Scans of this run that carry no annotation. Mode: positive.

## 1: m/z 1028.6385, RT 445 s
(95.085,3) / (97.101,5) / (244.227,12) / (266.284,25) / (284.295,25) / (492.478,8) / (510.487,100) / (528.498,61) / (698.098,4) / (861.720,4)

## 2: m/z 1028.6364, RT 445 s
(244.227,13) / (252.913,3) / (266.283,19) / (266.309,4) / (284.294,19) / (428.896,4) / (470.559,3) / (492.475,6) / (510.487,100) / (528.498,55)

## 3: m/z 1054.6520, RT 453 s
(81.070,4) / (95.086,5) / (244.227,11) / (280.299,3) / (292.299,26) / (310.310,20) / (518.493,8) / (536.503,100) / (554.514,57) / (712.534,3)

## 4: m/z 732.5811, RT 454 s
(85.028,4) / (86.097,4) / (113.060,6) / (184.073,26) / (319.749,4) / (363.250,6) / (577.517,5) / (645.506,100) / (658.538,24) / (732.573,63)

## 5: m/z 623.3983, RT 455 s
(87.974,2) / (166.824,3) / (473.302,4) / (517.325,4) / (531.343,6) / (537.225,8) / (555.236,38) / (563.261,6) / (565.366,22) / (623.405,100)

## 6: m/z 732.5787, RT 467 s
(75.044,4) / (86.096,3) / (113.060,6) / (145.101,4) / (184.073,22) / (363.250,4) / (391.281,4) / (645.506,100) / (658.535,18) / (732.574,49)

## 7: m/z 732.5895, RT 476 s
(75.044,3) / (85.029,5) / (86.096,4) / (113.060,8) / (184.073,30) / (391.282,4) / (577.511,3) / (645.506,100) / (658.535,19) / (659.848,3)

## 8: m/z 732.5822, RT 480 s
(81.070,4) / (85.028,6) / (113.060,4) / (184.073,16) / (340.978,3) / (371.024,3) / (391.281,4) / (417.299,5) / (645.506,100) / (658.538,21)

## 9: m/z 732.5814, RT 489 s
(85.029,4) / (113.060,9) / (184.074,15) / (389.265,5) / (391.282,5) / (420.087,3) / (497.291,3) / (577.517,5) / (645.506,100) / (658.538,19)

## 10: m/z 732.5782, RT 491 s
(85.029,4) / (94.059,3) / (113.060,7) / (184.073,18) / (363.248,3) / (391.281,8) / (577.524,4) / (645.506,100) / (658.537,21) / (732.585,53)

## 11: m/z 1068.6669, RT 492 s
(81.070,5) / (95.085,6) / (109.101,4) / (244.227,14) / (306.316,23) / (324.326,23) / (532.508,8) / (550.519,100) / (568.529,43) / (726.550,6)

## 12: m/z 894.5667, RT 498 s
(81.070,8) / (266.283,16) / (284.294,27) / (492.481,10) / (510.487,98) / (528.496,37) / (539.240,73) / (540.244,100) / (571.324,8) / (894.558,16)

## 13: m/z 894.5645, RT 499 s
(95.085,9) / (244.228,6) / (266.284,19) / (284.295,18) / (492.475,7) / (510.487,63) / (528.495,26) / (539.241,57) / (540.245,100) / (636.971,5)

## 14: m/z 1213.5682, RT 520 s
(227.772,4) / (239.181,4) / (377.220,4) / (547.268,20) / (607.289,100) / (629.275,11) / (696.245,5) / (709.850,4) / (999.856,4) / (1183.474,5)

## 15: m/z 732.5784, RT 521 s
(90.071,5) / (113.060,13) / (135.109,4) / (184.073,15) / (391.282,5) / (404.311,5) / (576.020,4) / (645.506,100) / (658.536,24) / (732.577,77)

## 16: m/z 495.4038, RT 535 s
(83.086,13) / (85.101,16) / (97.101,14) / (123.080,14) / (127.075,45) / (139.075,92) / (347.331,23) / (417.371,19) / (445.366,39) / (477.393,100)

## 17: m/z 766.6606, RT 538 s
(144.101,17) / (162.112,6) / (236.149,96) / (312.269,4) / (482.384,12) / (484.400,16) / (500.396,20) / (502.410,22) / (577.518,11) / (766.654,100)

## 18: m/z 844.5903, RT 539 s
(140.068,4) / (347.219,55) / (387.250,7) / (441.262,4) / (459.273,10) / (699.518,13) / (723.516,100) / (727.512,16) / (757.520,17) / (844.591,10)

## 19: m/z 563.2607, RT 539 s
(111.044,27) / (285.015,3) / (420.231,3) / (421.239,11) / (461.199,3) / (476.218,9) / (488.218,5) / (503.244,60) / (535.270,100) / (563.265,61)

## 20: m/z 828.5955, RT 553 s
(113.060,3) / (347.219,34) / (459.272,5) / (587.428,6) / (685.499,3) / (692.452,3) / (725.534,3) / (741.526,100) / (769.514,3) / (828.595,15)

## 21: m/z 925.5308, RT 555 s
(496.177,3) / (497.182,17) / (524.166,5) / (556.195,100) / (569.203,8) / (573.197,2) / (597.205,4) / (629.119,4) / (629.225,71) / (647.234,7)

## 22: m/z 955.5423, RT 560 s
(513.176,85) / (523.163,30) / (551.192,10) / (555.188,89) / (572.190,74) / (595.181,10) / (609.197,16) / (627.208,100) / (645.220,88) / (677.241,54)

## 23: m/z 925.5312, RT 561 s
(226.810,3) / (298.772,3) / (357.945,3) / (481.724,3) / (497.182,18) / (556.195,100) / (569.204,10) / (587.218,3) / (629.225,74) / (647.222,3)

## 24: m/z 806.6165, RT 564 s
(81.070,4) / (144.102,15) / (184.073,4) / (236.149,69) / (289.217,7) / (482.383,12) / (500.395,8) / (506.348,8) / (524.358,24) / (788.603,100)

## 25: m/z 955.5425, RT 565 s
(513.177,55) / (523.157,39) / (551.193,5) / (555.187,100) / (572.190,45) / (595.180,5) / (609.197,6) / (627.208,71) / (645.219,39) / (677.245,10)

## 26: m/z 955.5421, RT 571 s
(513.177,81) / (523.154,40) / (551.189,13) / (555.187,100) / (567.189,8) / (572.189,69) / (609.198,15) / (627.208,85) / (645.219,76) / (677.245,33)

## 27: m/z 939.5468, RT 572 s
(496.177,3) / (497.181,19) / (524.168,4) / (556.195,100) / (569.203,10) / (574.205,2) / (587.212,2) / (597.204,5) / (629.224,82) / (661.250,9)

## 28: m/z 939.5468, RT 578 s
(496.174,2) / (497.182,16) / (524.162,2) / (556.195,100) / (569.203,7) / (574.206,2) / (587.212,3) / (597.204,2) / (629.224,67) / (661.252,2)

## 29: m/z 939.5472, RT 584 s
(496.175,2) / (497.181,17) / (524.167,2) / (556.195,100) / (569.204,6) / (574.205,1) / (587.213,2) / (597.202,2) / (629.224,64) / (661.249,3)

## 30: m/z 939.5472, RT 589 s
(497.182,15) / (524.169,2) / (556.195,100) / (557.202,2) / (569.204,4) / (574.208,2) / (587.213,1) / (597.204,2) / (629.224,69) / (661.249,7)

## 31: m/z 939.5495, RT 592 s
(389.146,1) / (496.174,1) / (497.182,14) / (524.166,2) / (556.195,100) / (569.204,5) / (574.201,2) / (624.146,1) / (629.224,66) / (661.246,6)

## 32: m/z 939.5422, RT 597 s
(126.875,4) / (267.950,4) / (314.941,4) / (497.183,15) / (556.195,100) / (629.224,73) / (661.359,6) / (775.555,7) / (823.200,4)

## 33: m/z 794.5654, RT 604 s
(81.070,8) / (89.920,6) / (93.065,5) / (160.911,5) / (184.073,15) / (261.080,5) / (604.526,39) / (646.880,7) / (704.344,6) / (794.568,100)

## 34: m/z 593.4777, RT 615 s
(124.006,12) / (165.928,6) / (276.080,8) / (334.241,26) / (352.251,29) / (438.866,7) / (444.326,7) / (454.988,7) / (558.455,7) / (593.472,100)

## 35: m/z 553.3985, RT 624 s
(81.070,2) / (119.871,1) / (171.087,2) / (243.206,2) / (313.181,17) / (313.380,2) / (438.826,2) / (517.423,100) / (522.953,2) / (553.396,43)

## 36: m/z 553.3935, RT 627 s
(263.198,3) / (313.181,78) / (517.423,100) / (553.394,81)

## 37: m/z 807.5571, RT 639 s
(78.015,6) / (308.102,6) / (497.308,19) / (551.322,14) / (687.390,8) / (807.557,100)

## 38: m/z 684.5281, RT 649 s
(128.140,5) / (145.060,7) / (275.715,6) / (431.306,6) / (444.321,58) / (445.322,100) / (664.296,6)

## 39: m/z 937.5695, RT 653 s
(282.136,5) / (298.168,7) / (513.250,5) / (529.249,18) / (544.231,9) / (557.240,15) / (585.234,15) / (589.261,10) / (617.260,100) / (895.560,12)

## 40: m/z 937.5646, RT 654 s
(298.168,7) / (442.199,4) / (529.248,19) / (544.230,9) / (557.237,15) / (585.233,14) / (589.268,6) / (617.259,100) / (845.805,4) / (895.556,14)

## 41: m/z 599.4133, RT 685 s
(101.070,3) / (145.101,4) / (257.281,3) / (298.743,4) / (336.892,3) / (358.329,4) / (477.428,12) / (519.438,28) / (599.413,100)

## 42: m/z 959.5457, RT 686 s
(151.906,6) / (194.866,6) / (545.217,60) / (577.244,13) / (621.232,100) / (649.225,32) / (927.520,24)

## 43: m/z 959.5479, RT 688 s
(146.035,4) / (334.022,5) / (527.205,8) / (545.212,38) / (577.243,21) / (621.232,100) / (649.233,27) / (725.594,5) / (836.749,6) / (927.530,24)

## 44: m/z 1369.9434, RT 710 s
(383.139,18) / (439.204,42) / (495.266,100) / (496.268,48) / (551.330,53) / (552.333,20) / (607.390,43) / (608.392,31) / (663.452,50) / (664.454,53)

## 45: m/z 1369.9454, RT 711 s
(439.203,58) / (440.207,21) / (495.265,100) / (496.269,51) / (551.328,42) / (552.332,31) / (607.389,46) / (608.393,33) / (663.455,51) / (664.456,47)

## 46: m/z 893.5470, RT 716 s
(437.713,3) / (481.186,6) / (482.192,13) / (539.241,100) / (555.222,6) / (614.240,14) / (615.241,25) / (640.216,3) / (701.852,3) / (893.547,8)

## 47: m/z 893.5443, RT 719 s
(481.187,14) / (482.190,21) / (510.201,3) / (539.241,100) / (555.221,9) / (556.225,2) / (583.218,4) / (614.237,22) / (615.240,54) / (893.555,6)

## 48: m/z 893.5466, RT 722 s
(481.186,10) / (482.189,16) / (510.200,3) / (538.234,3) / (539.241,100) / (555.224,7) / (583.216,3) / (614.238,16) / (615.241,43) / (893.550,7)

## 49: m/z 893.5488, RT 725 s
(481.188,8) / (482.191,10) / (510.197,4) / (538.231,2) / (539.241,100) / (555.219,6) / (582.201,2) / (614.237,12) / (615.241,28) / (893.553,6)

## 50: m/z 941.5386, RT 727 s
(499.211,4) / (527.205,100) / (559.231,20) / (581.239,28) / (603.221,5) / (631.216,10) / (663.243,5) / (859.536,7) / (881.518,13) / (941.538,10)

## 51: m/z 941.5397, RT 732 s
(499.212,6) / (527.205,100) / (559.235,23) / (581.239,44) / (603.222,8) / (604.232,8) / (631.218,5) / (663.238,15) / (881.515,15) / (941.540,38)

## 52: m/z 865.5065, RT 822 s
(270.986,17) / (329.028,22) / (486.871,6) / (583.251,39) / (604.679,5) / (609.265,24) / (750.798,6) / (865.507,100)

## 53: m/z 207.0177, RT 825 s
(115.964,100) / (116.972,6) / (133.975,23) / (148.087,3) / (149.071,2) / (156.991,4) / (165.114,5) / (165.991,9) / (184.002,12) / (190.097,3)

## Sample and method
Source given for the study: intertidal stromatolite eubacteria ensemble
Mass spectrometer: Q Exactive
Preparation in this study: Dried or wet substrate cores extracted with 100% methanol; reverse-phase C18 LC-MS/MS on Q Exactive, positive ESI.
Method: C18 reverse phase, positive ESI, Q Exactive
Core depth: top
Time: day 2
Setting: Lower of pool
Extract: methanol (100%)
Material: stromatolite substrate core
Data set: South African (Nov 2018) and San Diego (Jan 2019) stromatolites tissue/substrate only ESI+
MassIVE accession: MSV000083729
